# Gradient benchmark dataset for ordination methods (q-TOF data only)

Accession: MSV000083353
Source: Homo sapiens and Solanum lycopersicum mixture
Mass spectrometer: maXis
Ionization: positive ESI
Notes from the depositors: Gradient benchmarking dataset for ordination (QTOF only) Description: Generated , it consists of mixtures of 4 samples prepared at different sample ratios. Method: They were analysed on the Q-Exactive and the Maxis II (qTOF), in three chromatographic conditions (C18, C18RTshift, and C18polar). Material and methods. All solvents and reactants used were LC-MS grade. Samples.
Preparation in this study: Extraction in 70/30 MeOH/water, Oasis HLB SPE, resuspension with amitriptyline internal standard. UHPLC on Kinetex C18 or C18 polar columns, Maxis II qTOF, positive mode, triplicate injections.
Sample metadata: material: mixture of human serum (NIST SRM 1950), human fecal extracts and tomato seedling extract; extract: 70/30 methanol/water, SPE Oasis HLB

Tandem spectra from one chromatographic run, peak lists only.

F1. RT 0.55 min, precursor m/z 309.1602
104.1089 (4), 120.0822 (8), 126.0622 (4), 129.0261 (16), 129.1021 (5), 130.0585 (6), 139.0394 (4), 168.0483 (6), 169.0594 (5), 171.0723 (8), 172.0716 (5), 173.0535 (5), 174.0256 (5), 181.0510 (100), 182.0532 (6), 187.0750 (7), 202.0661 (6), 203.0324 (6), 203.0636 (5), 213.0529 (4), 214.0625 (7), 215.0341 (4), 215.0697 (5), 220.0381 (8), 225.0762 (85), 226.0795 (17), 231.0665 (43), 232.0668 (10), 242.0581 (16), 245.0433 (4), 260.0670 (16), 261.0709 (4), 263.0714 (7), 274.0477 (10), 275.0921 (98), 276.0956 (18)

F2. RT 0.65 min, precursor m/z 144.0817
91.0536 (21), 96.0835 (9), 103.0588 (7), 104.0620 (7), 113.0326 (7), 115.0252 (6), 115.0544 (81), 116.0556 (23), 117.0574 (80), 117.1031 (7), 118.0668 (22), 128.0487 (17), 141.0529 (6), 142.0645 (35), 144.0792 (100)

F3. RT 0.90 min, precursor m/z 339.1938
91.0527 (10), 110.0742 (9), 119.0490 (10), 123.0433 (7), 129.1069 (6), 136.0770 (31), 136.9932 (6), 137.0592 (10), 138.0613 (5), 144.0787 (7), 145.0267 (5), 147.0274 (7), 147.0445 (17), 151.0753 (14), 163.0872 (5), 164.0713 (12), 165.0530 (7), 179.1141 (7), 181.0977 (26), 182.0731 (6), 182.1035 (7), 196.0589 (6), 196.0951 (100), 197.0813 (41), 200.1064 (5), 221.1586 (6), 236.1432 (7), 248.1259 (5), 249.1095 (6), 249.9491 (5), 257.0702 (5), 265.0873 (10), 337.1013 (5)

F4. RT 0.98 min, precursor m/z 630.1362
85.0316 (4), 129.0576 (4), 139.1008 (4), 147.1254 (4), 159.0012 (10), 177.0018 (6), 179.0282 (5), 183.0018 (6), 185.0359 (5), 201.0049 (10), 203.0232 (7), 219.0184 (19), 225.0313 (5), 237.0304 (5), 243.0194 (4), 244.1372 (4), 245.0278 (7), 273.0279 (6), 289.0559 (5), 303.0505 (65), 304.0597 (18), 309.0204 (4), 324.0248 (23), 325.0364 (28), 325.0796 (4), 331.0999 (100), 332.0961 (8), 340.9918 (6), 347.0645 (9), 377.0212 (17), 395.0309 (30), 419.0406 (6), 485.0425 (17), 487.0856 (4), 503.0424 (11), 521.0714 (5)

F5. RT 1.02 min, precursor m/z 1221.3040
303.0509 (100), 304.0562 (17), 465.1035 (15), 466.1103 (4)

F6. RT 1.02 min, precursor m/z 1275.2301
303.0197 (5), 303.0504 (7), 304.0606 (6), 348.1562 (5), 363.0342 (16), 379.0567 (5), 417.9899 (7), 428.9946 (5), 431.0187 (6), 440.9948 (9), 443.0157 (9), 446.9949 (6), 467.0161 (5), 502.0272 (7), 503.0215 (16), 517.0255 (6), 518.0219 (15), 518.9083 (6), 519.0221 (97), 520.0267 (18), 521.0202 (18), 524.0275 (6), 622.0406 (6), 633.1355 (9), 633.1725 (8), 634.1487 (16), 649.1247 (10), 657.8909 (5), 658.0052 (100), 659.0067 (41), 665.0800 (33), 666.0834 (16), 667.0840 (11), 967.1185 (7)

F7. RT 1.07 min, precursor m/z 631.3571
129.1018 (6), 155.0724 (5), 175.0956 (7), 178.1213 (8), 185.0426 (7), 199.0974 (5), 219.0200 (8), 228.0247 (5), 303.0474 (10), 315.1617 (6), 324.0253 (8), 325.0023 (5), 325.0302 (19), 326.0357 (9), 331.1013 (100), 332.1106 (7), 347.9366 (5), 370.0573 (6), 411.1951 (6), 487.0852 (15), 622.0278 (6)

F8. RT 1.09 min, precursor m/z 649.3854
89.0626 (24), 111.0466 (45), 129.0498 (24), 132.0789 (29), 133.0856 (100), 137.0600 (24), 141.1068 (28), 155.0682 (89), 173.0747 (34), 177.1133 (76), 250.1300 (23), 331.1862 (23), 337.1526 (23), 497.1106 (24), 622.0584 (29), 631.3496 (42), 632.3579 (57)

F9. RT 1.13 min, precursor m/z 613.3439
303.0506 (59), 304.0554 (10), 305.0534 (4), 476.0072 (2), 557.9626 (2), 558.0278 (3), 613.3400 (100)

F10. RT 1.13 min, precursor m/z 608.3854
89.0626 (5), 114.0916 (5), 129.0504 (5), 133.0874 (22), 134.0841 (4), 177.1136 (11), 205.0970 (4), 214.9808 (4), 217.0804 (5), 267.0322 (5), 303.0518 (100), 304.0486 (7), 591.3556 (6)

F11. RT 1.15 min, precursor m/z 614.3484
169.0678 (5), 280.1811 (3), 303.0455 (31), 304.0529 (17), 305.0600 (3), 460.1488 (5), 558.0161 (3), 614.3445 (100)

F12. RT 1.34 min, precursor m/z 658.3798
323.0835 (42), 501.1278 (35), 602.0131 (100)

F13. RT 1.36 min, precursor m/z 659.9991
86.1024 (3), 168.0020 (6), 201.1241 (6), 440.0673 (4), 602.0184 (12), 603.0382 (4), 657.1901 (5), 657.2713 (4), 657.3636 (100), 658.2225 (3), 658.3736 (40)

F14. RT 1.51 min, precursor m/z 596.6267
110.0707 (4), 112.0749 (4), 140.1130 (4), 168.0715 (3), 194.0263 (3), 205.1023 (5), 230.1149 (4), 263.1423 (7), 287.0570 (100), 288.0538 (20), 289.0578 (4), 558.0128 (5), 576.3856 (20), 577.3810 (8)

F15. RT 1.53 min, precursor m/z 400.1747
101.0572 (8), 111.9704 (6), 113.9654 (14), 115.9588 (51), 116.9709 (8), 133.9716 (70), 148.9609 (10), 149.9872 (8), 151.9819 (13), 167.9990 (6), 172.0811 (7), 204.9708 (6), 207.1142 (9), 221.1083 (100), 222.1116 (13), 223.1193 (6), 227.9577 (7), 229.9255 (8), 247.1238 (23), 247.9305 (31), 248.9790 (9), 250.9172 (6), 254.9311 (7), 268.9846 (6), 271.9382 (7), 289.9405 (8), 295.9739 (6), 313.9405 (7), 331.9555 (18), 334.9350 (9), 352.2020 (9), 353.9536 (8), 373.9615 (14), 376.9354 (6), 394.9658 (8), 395.9705 (7)

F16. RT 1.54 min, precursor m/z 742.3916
116.0722 (5), 344.1145 (6), 422.9723 (4), 621.9839 (4), 622.0184 (6), 623.0074 (4), 643.9943 (8), 742.3942 (100)

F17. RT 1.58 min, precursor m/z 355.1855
136.0763 (13), 138.0571 (12), 145.0548 (5), 152.0332 (4), 164.0731 (5), 180.0633 (9), 186.1056 (5), 196.0963 (100), 197.0996 (12), 198.0779 (12), 216.1230 (5), 227.1461 (4), 261.1562 (5), 266.1358 (5)

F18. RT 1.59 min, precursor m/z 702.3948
199.1849 (9), 404.2345 (11), 532.2864 (11), 622.0089 (10), 644.0168 (37), 702.3882 (100)

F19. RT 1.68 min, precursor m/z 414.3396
112.0757 (17), 124.1133 (8), 132.0854 (6), 162.1386 (6), 200.1039 (8), 221.1083 (100), 222.0981 (6), 223.1201 (8), 225.0374 (5), 247.1213 (11), 255.2126 (5), 256.2134 (8), 269.0756 (11), 273.2301 (7), 287.1484 (7), 347.0860 (5), 366.1793 (6), 367.1745 (5), 414.3383 (52)

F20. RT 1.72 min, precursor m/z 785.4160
111.0426 (2), 157.0598 (2), 174.0704 (3), 185.0765 (2), 243.0102 (2), 304.0616 (2), 334.1792 (2), 446.0960 (3), 457.1079 (3), 460.0870 (2), 475.1233 (4), 526.0243 (2), 622.0181 (3), 630.0494 (2), 785.4147 (100)

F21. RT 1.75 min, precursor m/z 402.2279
115.9618 (100), 116.9778 (29), 120.0799 (27), 133.9706 (76), 148.9620 (33), 151.9810 (36), 181.0379 (29), 185.1141 (81), 188.9766 (26), 190.0859 (32), 204.9744 (37), 229.9205 (28), 247.9238 (28), 254.9301 (32), 259.1208 (35), 267.9309 (31), 269.9324 (41), 271.9361 (28), 303.1444 (60), 311.9431 (28), 331.9565 (50), 333.9621 (36), 354.1738 (28), 373.9777 (26), 375.2019 (36), 375.9563 (30), 391.1919 (51), 393.9815 (52)

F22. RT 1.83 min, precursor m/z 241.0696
103.0520 (10), 116.0308 (6), 130.0659 (5), 140.0724 (6), 145.0752 (29), 157.0711 (8), 170.0693 (37), 171.0537 (5), 172.0879 (100), 173.0936 (9), 182.0749 (4), 190.0874 (5), 198.0663 (59), 200.0803 (6), 216.0767 (65), 217.0805 (6), 218.0806 (4), 218.0990 (5)

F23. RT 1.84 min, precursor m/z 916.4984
137.0510 (24), 140.1048 (38), 162.1242 (27), 167.0671 (24), 193.0901 (28), 333.0976 (26), 414.3348 (28), 622.0344 (28), 643.9516 (24), 744.9825 (25), 803.6026 (24), 898.4608 (100), 899.4781 (48), 900.4897 (50)

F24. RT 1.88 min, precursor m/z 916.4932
109.1033 (3), 110.0745 (4), 140.1053 (11), 143.0892 (3), 162.1291 (8), 163.0553 (5), 175.1139 (4), 255.2109 (7), 295.1025 (3), 430.3234 (5), 622.0365 (5), 705.9301 (3), 898.4757 (12), 900.4967 (12), 901.5089 (4), 916.4850 (100)

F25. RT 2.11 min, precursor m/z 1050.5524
140.1077 (3), 145.0458 (1), 158.1263 (2), 163.0560 (2), 245.0761 (1), 295.1058 (3), 432.3492 (3), 711.1813 (2), 844.8307 (1), 1032.5513 (3), 1033.5391 (2), 1050.5461 (100)

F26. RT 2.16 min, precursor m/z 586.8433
86.1003 (6), 116.0722 (5), 127.0783 (6), 136.0602 (6), 159.0871 (12), 199.0941 (9), 305.1638 (8), 349.1883 (20), 393.2158 (19), 393.9615 (6), 394.0193 (6), 413.9860 (8), 437.2381 (8), 475.9918 (14), 481.2616 (6), 525.2920 (8), 540.0071 (6), 555.1159 (6), 557.9496 (8), 558.0211 (100), 559.0179 (5)

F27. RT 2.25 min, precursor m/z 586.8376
89.0615 (18), 133.0860 (39), 155.0707 (13), 173.0792 (10), 180.0985 (10), 199.1000 (19), 217.1034 (34), 233.0724 (8), 243.1244 (20), 251.0815 (12), 261.1285 (45), 262.1395 (8), 283.1835 (9), 287.1526 (9), 305.1588 (36), 331.1758 (8), 349.1854 (21), 391.1950 (8), 393.2120 (45), 394.2173 (13), 413.9871 (9), 419.2295 (10), 437.2391 (35), 455.9891 (16), 459.2287 (9), 475.9904 (13), 481.2573 (42), 482.2585 (14), 493.9929 (9), 521.2582 (15), 525.2913 (10), 549.2796 (9), 558.0134 (100), 559.0158 (10), 565.2755 (12), 570.3768 (26)

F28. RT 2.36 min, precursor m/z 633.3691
89.0405 (4), 89.0608 (8), 95.0529 (6), 111.0430 (7), 119.0487 (4), 129.1075 (4), 133.0897 (11), 139.0704 (5), 155.0666 (7), 175.0951 (6), 177.1156 (8), 217.1041 (9), 243.1167 (5), 245.1372 (4), 261.1216 (5), 264.1216 (4), 277.0967 (4), 305.1620 (7), 327.1983 (5), 331.1817 (5), 343.1674 (52), 344.1734 (100), 349.1897 (5), 393.2111 (14), 437.2362 (10), 438.2383 (5), 468.2544 (5), 469.2567 (13), 473.2204 (4), 481.2610 (4), 512.1997 (4), 512.2463 (7), 591.2743 (4), 630.3155 (9), 631.3268 (5), 631.8354 (4)

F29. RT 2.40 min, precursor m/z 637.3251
343.1652 (35), 344.1722 (100), 345.1768 (23), 346.1750 (3), 469.2547 (13), 470.2589 (6), 512.2415 (9), 637.3260 (22)

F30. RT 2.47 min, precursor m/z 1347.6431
99.0826 (8), 145.0498 (15), 253.1930 (10), 255.2128 (31), 256.2166 (5), 259.0864 (5), 271.2060 (32), 272.2066 (5), 273.2218 (5), 283.2344 (7), 295.1021 (18), 325.1113 (11), 381.3151 (50), 382.3145 (17), 395.2927 (11), 399.3248 (100), 400.3281 (31), 413.3049 (54), 414.3108 (18), 415.3134 (6), 417.2592 (4), 417.3347 (40), 418.3386 (16), 433.2482 (6), 435.3442 (13), 436.3540 (10), 543.3691 (6), 561.3800 (13), 568.3752 (4), 575.3644 (9), 579.3815 (10), 580.3922 (4), 597.3966 (18), 598.3996 (6), 729.4562 (7), 730.4578 (5)

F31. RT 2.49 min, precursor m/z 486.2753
91.0531 (4), 107.0846 (3), 130.0674 (4), 132.0777 (3), 133.0608 (4), 147.0455 (3), 149.1015 (4), 157.1017 (3), 159.1181 (4), 171.1215 (5), 173.1338 (3), 177.0560 (6), 182.0951 (6), 187.1339 (4), 196.1092 (5), 197.1317 (6), 207.0572 (4), 213.1170 (4), 259.1362 (3), 264.1357 (3), 284.1463 (5), 286.1570 (3), 298.1247 (3), 301.1670 (4), 328.1685 (5), 343.1785 (20), 359.1907 (16), 360.9634 (4), 361.0738 (4), 361.1852 (100), 362.1916 (23), 363.1749 (5), 376.2107 (4), 441.2504 (3), 484.2760 (4), 486.2711 (15)

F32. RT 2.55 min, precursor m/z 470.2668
110.0748 (4), 113.0667 (4), 124.0768 (9), 139.0502 (3), 145.0573 (3), 150.0535 (4), 152.0736 (4), 159.1214 (5), 161.0564 (4), 163.0378 (3), 164.0724 (3), 166.0887 (25), 178.0856 (7), 180.1011 (14), 207.1211 (3), 215.0801 (3), 219.0929 (3), 225.1352 (4), 225.1691 (3), 233.0754 (3), 272.1444 (4), 277.1045 (3), 285.1619 (12), 287.1786 (4), 303.1631 (4), 316.1154 (3), 334.1208 (3), 344.1695 (9), 345.1805 (100), 346.1844 (28), 347.1778 (5), 468.2954 (3), 470.2624 (33)

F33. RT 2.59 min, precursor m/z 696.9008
111.0470 (22), 117.0573 (13), 133.0867 (93), 137.0559 (15), 157.0835 (22), 173.0609 (15), 177.1110 (27), 180.1027 (21), 231.0646 (14), 243.1171 (39), 255.2098 (24), 261.1411 (15), 283.1736 (28), 305.1566 (59), 331.1705 (31), 349.1835 (76), 356.1060 (13), 371.1657 (15), 375.1959 (32), 393.1081 (13), 393.2100 (71), 437.2335 (95), 438.2440 (24), 477.2252 (24), 481.2584 (100), 503.2500 (13), 507.2861 (14), 525.2820 (45), 565.2849 (22), 567.2955 (14), 569.3154 (28), 570.2966 (13), 591.2748 (16), 611.3246 (15), 613.3553 (14), 622.0117 (21)

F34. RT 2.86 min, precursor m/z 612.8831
89.0613 (22), 113.0623 (7), 117.0881 (4), 131.0720 (7), 133.0872 (100), 134.0893 (13), 136.0761 (7), 159.1039 (5), 166.0978 (4), 177.1110 (47), 178.1147 (7), 180.1004 (7), 199.0916 (6), 199.1283 (7), 221.1382 (27), 239.1523 (6), 243.1221 (6), 283.1780 (12), 284.1906 (5), 287.1555 (6), 289.1543 (6), 307.0716 (5), 335.1709 (4), 344.1793 (6), 391.1940 (7), 393.1929 (4), 435.2107 (6), 468.2457 (13), 471.2334 (5), 479.2514 (5), 558.0319 (4), 567.2961 (4), 593.3349 (9), 595.3319 (4)

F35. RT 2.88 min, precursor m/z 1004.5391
115.0391 (2), 133.0491 (1), 144.1388 (1), 145.0494 (1), 163.0655 (1), 223.0601 (1), 241.0757 (1), 255.2124 (3), 256.2132 (1), 273.2201 (2), 274.2034 (1), 274.2274 (1), 295.1001 (1), 325.1037 (1), 398.3431 (3), 416.3505 (5), 417.3416 (1), 435.2739 (2), 436.2678 (1), 578.4058 (1), 579.4056 (1), 622.0469 (1), 710.4426 (1), 842.5056 (1), 843.4907 (1), 986.5212 (1), 1002.5211 (1), 1004.5351 (100)

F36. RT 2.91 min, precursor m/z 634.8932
87.0459 (13), 89.0594 (17), 90.0638 (4), 117.0907 (11), 124.0812 (4), 131.0700 (4), 133.0859 (100), 134.0808 (4), 144.0735 (8), 146.0968 (4), 166.0975 (5), 175.0948 (6), 177.1127 (75), 178.1166 (4), 179.1172 (4), 184.1112 (4), 219.1233 (6), 221.1371 (27), 222.1403 (5), 265.1611 (9), 283.1700 (9), 309.1959 (4), 326.2250 (4), 349.1979 (4), 375.2033 (6), 391.1966 (5), 393.2151 (4), 398.1711 (5), 437.2408 (4), 511.2199 (5), 523.2766 (4), 576.3887 (7), 614.3163 (4), 622.0234 (4), 623.0136 (4), 632.2682 (4)

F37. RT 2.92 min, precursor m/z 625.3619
301.1554 (6), 343.1665 (6), 344.1730 (16), 345.1772 (4), 393.9724 (4), 455.9899 (3), 468.2507 (40), 469.2542 (14), 475.9973 (3), 477.9900 (6), 540.0079 (15), 541.0110 (4), 558.0205 (5), 593.3328 (24), 594.3365 (10), 622.0295 (100), 623.0322 (31)

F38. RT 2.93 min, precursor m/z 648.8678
89.0614 (19), 133.0862 (67), 134.0892 (13), 148.0730 (13), 151.0344 (10), 156.0755 (10), 177.1117 (54), 199.0917 (14), 202.0568 (12), 210.1096 (16), 216.0963 (10), 221.1411 (31), 253.1922 (10), 283.1717 (13), 284.1724 (13), 313.1473 (20), 315.1698 (23), 325.1481 (25), 347.1664 (10), 367.1645 (10), 377.1699 (10), 397.1750 (18), 446.2442 (17), 491.2218 (16), 506.2099 (12), 522.1777 (14), 522.2598 (63), 523.2553 (23), 524.1825 (11), 613.3384 (11), 614.2185 (13), 615.3129 (37), 646.3116 (12), 647.2444 (17), 647.3419 (56), 648.8654 (100)

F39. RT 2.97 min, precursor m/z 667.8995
89.0602 (16), 133.0864 (100), 134.0919 (14), 144.0792 (9), 166.0898 (10), 177.1139 (75), 188.1050 (13), 199.0907 (8), 221.1416 (31), 232.1225 (6), 265.1624 (6), 283.1749 (18), 331.1801 (7), 345.1856 (8), 375.1992 (9), 383.1226 (7), 398.0979 (6), 401.1422 (18), 437.2396 (8), 470.2549 (10), 508.2177 (20), 509.2251 (10), 523.2670 (7), 595.3477 (15), 611.3381 (6), 633.2963 (19), 634.2937 (6), 657.3641 (9)

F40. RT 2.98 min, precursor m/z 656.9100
89.0620 (24), 117.0848 (10), 131.0724 (8), 133.0875 (100), 148.0729 (10), 177.1157 (62), 178.1177 (10), 190.0868 (17), 191.0906 (7), 202.0840 (67), 221.1381 (18), 239.1574 (8), 283.1778 (19), 287.1492 (9), 303.1776 (8), 315.1694 (15), 316.1713 (10), 327.1731 (18), 345.1809 (8), 367.1731 (8), 385.1616 (8), 467.2474 (9), 471.2666 (10), 492.2482 (48), 493.2470 (25), 495.2781 (9), 498.2676 (32), 499.2683 (15), 595.3384 (14), 617.3358 (55), 618.3401 (71), 619.3413 (24), 620.3295 (11), 621.3457 (8), 639.2722 (17), 639.3577 (8)
